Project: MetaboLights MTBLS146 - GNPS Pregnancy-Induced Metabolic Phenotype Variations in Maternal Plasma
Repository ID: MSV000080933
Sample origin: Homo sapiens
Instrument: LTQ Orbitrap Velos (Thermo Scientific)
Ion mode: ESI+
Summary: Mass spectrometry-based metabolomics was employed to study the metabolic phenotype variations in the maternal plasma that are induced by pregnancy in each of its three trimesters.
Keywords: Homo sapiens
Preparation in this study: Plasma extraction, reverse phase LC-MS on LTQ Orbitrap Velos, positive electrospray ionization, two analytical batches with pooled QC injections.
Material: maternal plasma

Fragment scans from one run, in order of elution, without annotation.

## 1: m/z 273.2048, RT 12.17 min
161.062 <100>; 143.100 <71>; 241.186 <19>; 129.150 <5>; 111.130 <5>; 230.213 <4>

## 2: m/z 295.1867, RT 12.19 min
232.878 <100>; 183.058 <59>; 277.283 <40>; 263.179 <28>; 265.166 <19>; 251.227 <11>; 233.894 <6>; 222.989 <5>; 266.247 <5>; 280.328 <5>; 278.235 <4>; 267.266 <4>; 263.987 <4>; 279.140 <4>

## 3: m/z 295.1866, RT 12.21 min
232.890 <100>; 183.084 <57>; 277.316 <25>; 263.183 <21>; 251.135 <13>; 233.886 <9>; 265.223 <8>; 218.855 <6>; 267.268 <5>; 280.212 <5>

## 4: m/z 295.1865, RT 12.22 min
232.959 <100>; 183.084 <56>; 277.304 <35>; 263.260 <22>; 265.106 <10>; 252.195 <8>; 251.140 <7>; 234.014 <6>; 219.113 <6>; 264.272 <6>

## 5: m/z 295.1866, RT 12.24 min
232.922 <100>; 183.072 <44>; 277.276 <24>; 265.129 <14>; 263.282 <13>; 250.763 <9>; 219.007 <6>

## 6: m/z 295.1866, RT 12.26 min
232.873 <100>; 183.022 <45>; 277.284 <25>; 263.106 <19>; 265.026 <10>; 251.056 <9>; 266.214 <7>; 280.321 <6>; 250.175 <5>; 252.255 <4>; 238.233 <4>

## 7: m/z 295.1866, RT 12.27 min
232.881 <100>; 183.062 <48>; 277.330 <27>; 263.193 <21>; 265.121 <8>; 233.993 <8>; 251.051 <7>; 264.179 <6>; 279.265 <5>; 267.170 <5>; 252.255 <4>

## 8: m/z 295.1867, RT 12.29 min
232.911 <100>; 183.031 <32>; 277.257 <21>; 263.156 <16>; 265.056 <8>; 251.038 <7>; 218.945 <5>; 267.185 <5>

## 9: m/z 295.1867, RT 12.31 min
232.911 <100>; 183.023 <33>; 277.291 <21>; 263.224 <15>; 265.087 <11>; 251.052 <8>; 264.212 <6>; 233.975 <6>; 218.973 <5>; 253.227 <5>; 267.227 <5>; 250.311 <4>

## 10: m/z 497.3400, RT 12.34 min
478.675 <100>; 479.569 <59>; 185.184 <4>

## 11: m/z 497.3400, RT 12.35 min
478.691 <100>

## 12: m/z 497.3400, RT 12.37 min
184.070 <100>; 479.328 <73>; 185.033 <8>

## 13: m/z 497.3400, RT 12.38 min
479.452 <100>; 185.112 <6>

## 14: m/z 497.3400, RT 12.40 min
478.669 <100>; 479.519 <59>

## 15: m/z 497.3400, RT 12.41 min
478.434 <100>; 479.388 <61>; 184.116 <53>; 185.080 <5>

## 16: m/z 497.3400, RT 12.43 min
479.332 <100>; 185.048 <11>; 479.987 <5>

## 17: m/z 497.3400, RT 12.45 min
479.502 <100>; 185.077 <7>

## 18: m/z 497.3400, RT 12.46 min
478.668 <100>; 479.428 <27>

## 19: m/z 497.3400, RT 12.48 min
478.670 <100>; 479.528 <61>

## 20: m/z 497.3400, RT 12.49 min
479.397 <100>; 478.421 <99>; 184.055 <61>; 185.085 <8>

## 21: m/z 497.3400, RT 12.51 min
479.392 <100>; 185.077 <11>; 480.077 <4>

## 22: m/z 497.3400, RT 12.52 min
478.408 <100>; 479.384 <59>; 184.106 <50>; 185.090 <5>

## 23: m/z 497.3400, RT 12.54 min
478.652 <100>; 479.402 <26>

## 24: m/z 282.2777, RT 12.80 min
265.311 <100>; 149.121 <10>; 163.168 <8>; 135.167 <7>; 177.196 <6>; 191.199 <5>; 137.181 <5>; 151.189 <5>; 184.172 <4>; 198.205 <4>; 226.274 <4>; 125.134 <4>

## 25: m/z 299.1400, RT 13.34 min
271.178 <100>; 284.185 <26>; 240.160 <25>; 255.223 <21>; 239.162 <19>; 257.170 <17>; 272.193 <17>; 282.182 <15>; 254.193 <15>; 226.130 <13>; 281.235 <12>; 256.161 <9>; 212.105 <9>; 225.137 <8>; 253.185 <8>; 238.192 <7>; 227.180 <6>; 211.148 <6>

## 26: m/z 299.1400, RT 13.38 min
271.252 <100>; 284.198 <27>; 240.209 <23>; 254.221 <20>; 257.216 <20>; 239.199 <17>; 255.235 <16>; 272.224 <14>; 282.219 <13>; 226.180 <12>; 281.242 <9>; 256.229 <8>; 225.145 <7>; 238.208 <7>; 211.137 <7>; 212.165 <7>; 253.215 <7>; 227.183 <6>

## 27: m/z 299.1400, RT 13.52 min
271.239 <100>; 284.236 <27>; 240.213 <25>; 255.228 <19>; 254.220 <18>; 239.183 <18>; 257.226 <17>; 282.229 <15>; 272.222 <14>; 226.166 <13>; 281.294 <13>; 256.238 <10>; 238.197 <8>; 227.200 <7>; 253.252 <7>; 225.198 <7>; 211.178 <6>; 269.284 <6>

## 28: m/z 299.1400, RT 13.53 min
271.228 <100>; 284.201 <28>; 240.176 <22>; 239.183 <20>; 257.185 <18>; 254.190 <17>; 255.209 <16>; 282.209 <16>; 226.148 <15>; 272.203 <13>; 281.233 <12>; 212.149 <9>; 225.160 <7>; 256.161 <7>; 227.133 <7>; 269.180 <6>; 198.111 <6>; 238.168 <6>

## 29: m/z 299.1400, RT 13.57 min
271.203 <100>; 284.181 <26>; 240.167 <21>; 255.230 <20>; 239.170 <19>; 254.187 <16>; 257.217 <16>; 282.196 <15>; 281.252 <13>; 226.143 <12>; 272.206 <12>; 212.112 <7>; 238.177 <7>; 253.187 <6>; 256.188 <6>; 225.156 <5>; 227.213 <5>; 198.094 <5>

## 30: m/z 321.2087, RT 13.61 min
193.131 <100>; 223.145 <84>; 303.290 <79>; 191.134 <78>; 105.033 <71>; 119.016 <70>; 107.038 <67>; 289.176 <64>; 109.070 <63>; 319.344 <61>; 133.047 <60>; 277.238 <56>; 123.059 <55>; 137.086 <54>; 177.198 <52>; 135.069 <51>; 121.035 <50>; 205.215 <49>
